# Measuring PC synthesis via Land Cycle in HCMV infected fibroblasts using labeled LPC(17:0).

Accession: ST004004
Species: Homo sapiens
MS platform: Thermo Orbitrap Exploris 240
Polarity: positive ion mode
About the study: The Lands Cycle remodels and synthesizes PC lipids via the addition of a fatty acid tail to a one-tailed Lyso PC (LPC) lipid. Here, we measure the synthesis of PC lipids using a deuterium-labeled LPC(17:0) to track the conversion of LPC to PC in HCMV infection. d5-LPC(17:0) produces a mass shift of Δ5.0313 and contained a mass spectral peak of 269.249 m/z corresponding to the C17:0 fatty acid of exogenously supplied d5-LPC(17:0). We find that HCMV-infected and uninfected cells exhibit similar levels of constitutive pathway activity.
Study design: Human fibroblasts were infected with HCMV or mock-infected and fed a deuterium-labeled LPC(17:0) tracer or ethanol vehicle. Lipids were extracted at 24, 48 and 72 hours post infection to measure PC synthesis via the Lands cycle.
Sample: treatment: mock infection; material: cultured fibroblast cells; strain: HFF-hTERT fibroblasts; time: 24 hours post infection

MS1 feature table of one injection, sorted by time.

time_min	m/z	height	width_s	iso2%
4.67	275.2581	1.2e5	11	-
4.67	688.4419	7.8e4	8	-
4.68	269.1383	1.1e5	11	-
4.68	586.2431	9.6e4	8	-
4.68	393.2979	7.5e4	6	-
4.69	241.0682	1.5e5	13	-
4.70	242.2478	7.9e5	16	-
4.70	1554.3713	2.1e5	8	-
4.70	558.4705	1.5e5	3	-
4.70	531.3272	1.0e5	13	-
4.71	550.3503	8.7e5	13	6
4.71	524.3612	7.1e5	14	-
4.71	367.2843	3.0e5	11	-
4.71	303.2319	1.9e5	11	-
4.71	684.4449	9.8e4	10	-
4.71	606.3078	9.1e4	15	-
4.71	538.3501	8.0e4	11	-
4.72	574.3503	2.5e5	13	-
4.72	1020.2916	1.6e5	9	-
4.72	533.3066	1.2e5	11	-
4.72	281.2474	7.8e4	17	-
4.73	634.4079	6.1e5	14	-
4.73	583.3243	5.3e5	13	-
4.73	623.3168	4.0e5	13	-
4.73	601.3348	2.6e5	13	-
4.73	645.2990	1.5e5	12	-
4.73	552.3060	1.4e5	12	-
4.73	352.3210	1.2e5	10	-
4.73	389.3052	9.9e4	12	-
4.73	504.3434	8.7e4	5	-
4.74	289.2525	1.0e5	13	-
4.74	314.3418	9.7e4	13	-
4.77	532.3034	4.0e5	12	-
4.77	576.2672	1.1e5	11	-
4.77	371.3633	1.1e5	13	-
4.78	552.2676	2.3e5	11	-
4.78	498.4001	7.7e4	9	-
4.79	508.3033	6.8e5	11	-
4.79	636.4238	6.1e5	15	9
4.79	430.3891	3.4e5	11	-
4.79	530.3238	3.0e5	13	-
4.79	572.3717	1.6e5	10	-
4.79	578.4414	1.0e5	10	-
4.79	368.2877	9.7e4	9	-
4.79	325.1588	8.7e4	13	-
4.79	1212.3339	8.4e4	7	-
4.79	542.4262	7.6e4	38	-
4.80	666.4343	3.2e5	11	-
4.80	526.3145	2.8e5	18	-
4.80	482.4053	1.3e5	31	-
4.80	646.4082	1.2e5	14	-
4.80	638.4029	9.5e4	13	-
4.81	510.3554	4.6e5	12	-
4.81	372.2898	1.4e5	11	-
4.81	237.2212	8.6e4	11	-
4.82	699.4641	2.1e5	10	-
4.82	350.3266	7.9e4	13	-
4.83	710.4607	1.2e5	9	-
4.87	548.2957	1.2e5	13	-
4.87	506.3243	1.1e5	11	-
4.87	549.3743	9.0e4	15	-
4.87	339.2507	8.6e4	13	-
4.88	698.4605	5.1e5	10	-
4.88	280.2635	2.1e5	12	-
4.88	283.2632	1.9e5	13	-
4.88	558.3192	1.5e5	10	-
4.88	661.4917	1.3e5	11	-
4.88	299.2580	7.9e4	16	-
4.88	640.4185	7.7e4	14	-
4.89	438.2979	2.1e5	11	-
4.89	678.4341	1.0e5	14	-
4.89	460.2799	9.0e4	11	-
4.91	344.3159	2.1e5	11	-
4.91	480.3449	1.5e5	15	-
4.91	704.4478	8.5e4	25	-
4.92	662.4393	5.9e5	17	-
4.92	660.4237	3.5e5	8	-
4.92	482.3606	3.1e5	11	-
4.92	355.2822	3.1e5	13	-
4.92	548.3714	2.5e5	15	-
4.92	556.3971	1.5e5	11	-
4.92	672.4222	1.3e5	15	-
4.92	692.4499	1.3e5	11	-
4.92	716.5519	9.6e4	8	-
4.93	534.3191	8.2e4	7	-
4.94	606.4129	7.8e4	11	-
4.96	477.2635	9.4e4	8	-
4.97	724.4760	4.5e5	10	-
4.97	427.3030	1.3e5	9	-
4.97	672.5257	1.1e5	8	-
4.98	337.2735	8.0e4	12	-
4.99	377.2663	3.1e5	9	-
5.00	584.4729	2.0e5	8	-
5.00	287.2370	1.3e5	9	-
5.00	716.4478	8.4e4	11	-
5.01	305.2475	6.4e5	10	-
5.01	700.4561	3.3e5	15	-
5.01	654.4342	3.2e5	11	-
5.01	259.2419	3.0e5	9	-
5.01	725.4796	2.3e5	9	-
5.01	464.3133	1.6e5	15	-
5.01	698.4369	1.6e5	9	-
5.01	628.4992	1.6e5	9	-
5.01	428.3734	1.4e5	11	-
5.01	675.4426	1.3e5	11	-
5.01	245.2264	1.1e5	12	-
5.01	434.3394	1.0e5	14	-
5.01	657.4356	1.0e5	5	-
5.01	667.4789	8.3e4	5	-
5.01	343.1692	8.2e4	11	-
5.01	689.4921	7.7e4	4	-
5.01	575.3899	7.7e4	14	-
5.01	300.2897	7.5e4	9	-
5.02	694.4654	6.1e5	8	9
5.02	508.3761	3.7e5	9	-
5.02	500.3945	1.5e5	19	-
5.02	536.3711	1.4e5	11	-
5.02	695.3918	1.1e5	4	-
5.02	645.4655	1.1e5	6	-
5.02	730.4632	9.1e4	13	-
5.03	512.5230	5.4e5	8	-
5.03	679.4181	4.6e5	6	-
5.03	758.5565	3.0e5	6	-
5.03	533.5015	2.4e5	7	-
5.03	381.2977	2.0e5	9	-
5.03	391.3208	1.6e5	9	-
5.03	623.4525	1.4e5	6	-
5.03	406.3681	1.1e5	7	-
5.03	545.3106	1.0e5	6	-
5.03	411.3082	9.2e4	9	-
5.03	585.4767	8.2e4	10	-
5.04	540.4466	2.1e5	8	-
5.04	533.3431	1.6e5	9	-
5.04	427.3894	1.4e5	9	-
5.04	705.4144	7.5e4	4	-
5.06	554.3216	3.2e5	8	-
5.06	263.2368	1.6e5	11	-
5.06	387.3105	8.3e4	8	-
5.07	668.4497	2.3e5	11	-
5.07	623.4111	1.6e5	8	-
5.07	601.4391	1.2e5	6	-
5.07	576.3032	1.2e5	9	-
5.08	532.3397	5.3e5	9	-
5.08	574.3866	1.7e5	12	-
5.08	324.3261	1.4e5	6	-
5.08	608.3236	1.3e5	9	-
5.08	475.2971	1.2e5	10	-
5.08	636.4595	1.1e5	10	-
5.08	686.4386	1.1e5	8	-
5.08	409.3789	8.8e4	8	-
5.08	323.2559	8.1e4	8	-
5.09	374.3628	4.4e5	11	-
5.09	726.4922	2.1e5	7	-
5.09	496.4207	1.9e5	8	-
5.09	506.3600	1.4e5	8	-
5.09	808.5696	1.3e5	8	-
5.09	455.4571	1.1e5	6	-
5.09	534.5050	1.0e5	4	-
5.09	340.2160	8.8e4	8	-
5.10	326.3054	3.5e5	8	-
5.10	354.3366	3.3e5	7	-
5.10	539.5511	1.6e5	7	-
5.10	701.4599	1.5e5	15	-
5.10	680.4760	1.2e5	11	-
5.10	492.3237	7.5e4	8	-
5.11	579.4267	1.7e5	5	-
5.11	314.3054	1.6e5	8	-
5.11	376.3188	1.0e5	7	-
5.12	580.3609	1.0e5	9	-
5.12	588.2582	7.6e4	9	-
5.13	678.4707	1.1e6	21	-
5.13	526.2881	3.5e5	8	-
5.13	614.3404	1.7e5	9	-
5.13	557.4128	1.6e5	5	-
5.13	530.3216	1.4e5	10	-
5.13	532.4476	1.3e5	13	-
5.13	367.3318	9.5e4	13	-
5.13	367.3206	8.1e4	7	-
5.14	504.3061	8.8e5	8	7
5.14	535.3968	7.6e5	11	-
5.14	650.4988	3.1e5	6	-
5.14	336.3261	2.0e5	8	-
5.14	608.5225	1.8e5	4	-
5.14	268.2635	1.5e5	16	-
5.14	720.4808	1.5e5	10	-
5.14	572.4884	1.2e5	11	-
5.14	730.5677	9.6e4	4	-
5.14	602.3817	7.7e4	6	-
5.15	560.3345	2.7e5	7	-
5.15	341.3050	2.1e5	8	-
5.15	508.3398	2.1e5	10	-
5.16	614.5354	9.6e5	12	-
5.16	682.4658	3.6e5	10	-
5.16	452.3944	1.3e5	7	-
5.16	418.3143	9.8e4	6	-
5.16	341.2687	8.8e4	18	-
5.16	483.2242	8.4e4	7	-
5.16	505.2060	8.1e4	7	-
5.16	399.3667	7.8e4	9	-
5.17	357.2806	2.6e5	8	-
5.17	378.2662	2.1e5	8	-
5.17	415.2367	2.1e5	8	-
5.17	397.2732	2.0e5	8	-
5.17	369.2402	1.7e5	8	-
5.17	709.5398	1.2e5	5	-
5.17	582.3167	1.2e5	7	-
5.18	374.3072	8.4e5	8	-
5.18	683.5432	5.5e5	6	12
5.18	257.2476	3.8e5	9	-
5.18	401.2444	3.7e5	8	-
5.18	606.4728	3.3e5	6	-
5.18	752.5078	2.6e5	8	-
5.18	432.4047	2.5e5	8	-
5.18	536.4001	2.4e5	12	-
5.18	348.3109	2.3e5	7	-
5.18	600.5195	1.9e5	13	-
5.18	686.5739	1.4e5	5	-
5.18	421.2535	9.7e4	8	-
5.18	427.1726	7.6e4	37	-
5.19	239.2370	3.4e5	7	-
5.19	702.4708	2.7e5	14	-
5.19	397.3314	2.3e5	14	-
5.19	423.2694	2.2e5	8	-
5.19	373.3108	2.1e5	8	-
5.19	458.4010	2.0e5	8	-
5.19	513.3874	8.1e4	4	-
5.20	369.2999	1.0e6	12	6
5.20	379.2626	5.7e5	8	-
5.20	680.4498	4.0e5	12	-
5.20	421.3094	1.0e5	8	-
5.20	393.2785	1.0e5	6	-
5.20	437.2185	9.5e4	8	-
5.20	340.3938	8.7e4	6	-
5.21	550.3866	8.8e5	8	-
5.21	705.4897	4.5e5	9	-
5.21	615.5388	3.9e5	12	-
5.21	273.0910	2.9e5	8	-
5.21	770.6665	2.2e5	6	-
5.21	642.5150	1.4e5	4	-
5.21	388.3229	1.4e5	9	-
5.21	416.3542	1.1e5	8	-
5.21	751.5597	1.1e5	4	-
5.21	400.2482	1.0e5	8	-
5.21	441.2802	1.0e5	6	-
5.21	691.5290	7.9e4	6	-
5.21	601.5231	7.9e4	8	-
5.22	422.2731	1.3e5	8	-
5.22	457.3288	8.4e4	8	-
5.22	634.5380	7.9e4	6	-
5.24	704.4863	1.1e6	9	-
5.24	598.4888	1.3e5	6	-
5.24	240.2686	1.2e5	8	-
5.25	304.2611	2.7e5	8	-
5.25	347.3156	1.6e5	6	-
5.25	707.4690	1.5e5	5	-
5.25	709.4846	1.4e5	8	-
5.25	438.3942	1.2e5	8	-
5.25	536.3345	1.0e5	6	-
5.25	404.4099	8.4e4	4	-
5.28	343.1693	2.0e5	9	-
5.29	664.4549	6.2e5	8	9
5.29	271.2824	4.9e5	8	-
5.29	708.4812	3.9e5	6	-
5.29	706.4655	3.2e5	6	-
5.29	703.5386	2.8e5	10	-
5.29	714.4705	1.7e5	9	-
5.29	399.3577	1.6e5	7	-
5.29	726.4920	1.5e5	6	-
5.29	554.4625	1.1e5	6	-
5.29	534.3554	8.6e4	4	-
5.29	374.2904	8.1e4	6	-
5.30	265.2526	3.9e5	10	-
5.30	303.2893	2.2e5	8	-
5.30	718.4635	1.7e5	6	-
5.30	440.4099	1.6e5	9	-
5.30	247.2420	9.9e4	13	-
5.31	357.3000	8.1e5	8	5
5.31	400.3225	1.6e5	7	-
5.31	725.5212	1.3e5	5	-
5.31	405.2781	1.3e5	7	-
5.32	339.2894	5.4e5	8	-
5.32	374.3266	1.5e5	8	-
5.34	703.5078	1.6e5	4	-
5.34	707.5329	1.0e5	6	-
5.35	391.3419	6.7e5	6	6
5.35	466.3291	2.4e5	8	-
5.35	492.4623	1.8e5	6	-
5.35	439.3201	1.6e5	8	-
5.35	538.3867	1.1e5	11	-
5.35	510.4364	1.0e5	4	-
5.35	716.4863	9.8e4	18	-
5.35	458.4204	8.4e4	7	-
5.35	436.3549	8.2e4	11	-
5.35	728.4862	7.9e4	32	-
5.36	408.3684	2.3e5	6	-
5.36	681.4953	2.1e5	5	-
5.36	488.3117	9.9e4	8	-
5.37	688.4548	1.2e5	26	-
5.37	622.5155	9.3e4	6	-
5.37	373.2114	7.8e4	7	-
5.38	659.4816	3.2e5	4	-
5.38	508.3762	2.1e5	9	-
5.38	346.2741	1.6e5	7	-
5.39	690.4706	3.8e5	9	-
5.39	510.3920	2.0e5	9	-
5.40	383.3134	1.5e5	7	-
5.40	744.4789	9.6e4	7	-
5.41	637.4683	3.1e5	4	-
5.41	616.3974	1.2e5	5	-
5.41	319.1944	1.2e5	7	-
5.41	351.2294	1.0e5	7	-
5.42	367.2820	4.3e5	6	-
5.42	615.4554	3.2e5	4	-
5.42	398.3629	2.7e5	18	-
5.42	327.2894	2.6e5	6	-
5.42	345.3000	1.9e5	6	-
5.42	372.3473	1.6e5	8	-
5.42	349.2114	1.5e5	6	-
5.42	387.1820	1.2e5	6	-
5.42	740.4860	1.2e5	11	-
5.42	455.1693	1.1e5	7	-
5.43	467.3517	1.6e5	6	-
5.43	417.3577	1.2e5	6	-
5.43	434.3840	8.4e4	6	-
5.43	311.2945	8.4e4	8	-
5.44	325.2114	2.6e5	7	-
5.44	495.3834	1.5e5	5	-
5.44	378.3579	7.7e4	8	-
5.45	361.3313	5.8e5	6	-
5.45	593.4424	3.3e5	5	-
5.45	419.2365	2.9e5	6	-
5.45	439.3395	2.9e5	6	34
5.45	369.3474	1.2e5	6	-
5.45	520.3593	7.8e4	6	-
5.46	328.3210	8.2e4	6	-
5.48	571.4290	3.0e5	4	-
5.49	455.3344	1.1e6	6	4
5.49	415.3419	5.7e5	6	-
5.49	450.3789	2.6e5	5	-
5.49	534.4729	1.3e5	5	-
5.49	298.3104	1.0e5	6	-
5.49	433.3524	1.0e5	5	-
5.49	481.3304	7.8e4	6	-
5.51	549.4159	2.2e5	5	-
5.51	296.2949	1.2e5	6	-
5.51	465.4415	7.6e4	4	-
5.52	602.4181	8.6e4	9	-
5.54	317.3050	5.4e5	6	-
5.54	487.4469	2.0e5	6	-
5.54	527.4026	1.3e5	5	-
5.54	337.2715	1.2e5	7	-
5.54	734.4974	8.1e4	8	-
5.55	417.3365	1.8e5	8	-
5.55	707.5058	8.5e4	11	-
5.56	397.2924	3.8e5	5	-
5.56	692.4862	3.7e5	7	-
5.56	732.5174	1.8e5	23	-
5.56	539.5508	1.7e5	4	-
5.56	283.2632	1.4e5	7	-
5.56	392.3372	1.3e5	4	-
5.56	622.5744	9.8e4	3	-
5.57	385.4153	3.2e5	4	-
5.57	552.4022	2.7e5	6	-
5.57	476.4308	2.4e5	4	-
5.57	589.5642	2.2e5	3	-
5.57	342.3368	1.4e5	5	-
5.57	505.3899	1.4e5	4	-
5.57	696.5178	1.2e5	4	-
5.57	327.1741	1.2e5	4	-
5.57	736.5123	1.0e5	11	-
5.57	315.2318	9.3e4	7	-
5.57	530.4208	9.3e4	8	-
5.57	442.3890	8.4e4	3	-
5.58	386.3992	1.5e5	6	-
5.58	762.2188	1.2e5	8	-
5.58	441.2983	9.1e4	15	-
5.59	431.1693	1.9e5	3	-
5.59	295.1946	1.4e5	3	-
5.59	499.1566	9.4e4	3	-
5.60	355.2519	2.4e5	4	-
5.60	363.1815	1.3e5	3	-
5.60	709.5939	8.8e4	4	-
5.61	368.4251	4.5e5	6	-
5.62	406.2976	6.5e5	8	-
5.62	664.5854	2.7e5	3	-
5.62	449.3406	2.5e5	8	-
5.62	653.5025	2.4e5	5	-
5.62	452.3045	2.1e5	6	-
5.62	370.3030	1.0e5	6	-
5.62	213.1849	9.3e4	4	-
5.63	807.5934	2.1e5	5	-
5.63	579.4209	1.7e5	6	-
5.63	537.1653	1.5e5	8	-
5.64	425.3041	1.1e6	6	-
5.64	343.3207	7.8e5	5	-
5.64	397.2716	6.6e5	6	-
5.64	791.5994	3.4e5	6	-
5.64	809.6098	3.1e5	6	-
5.64	446.3451	2.9e5	6	-
5.64	360.3470	2.1e5	5	-
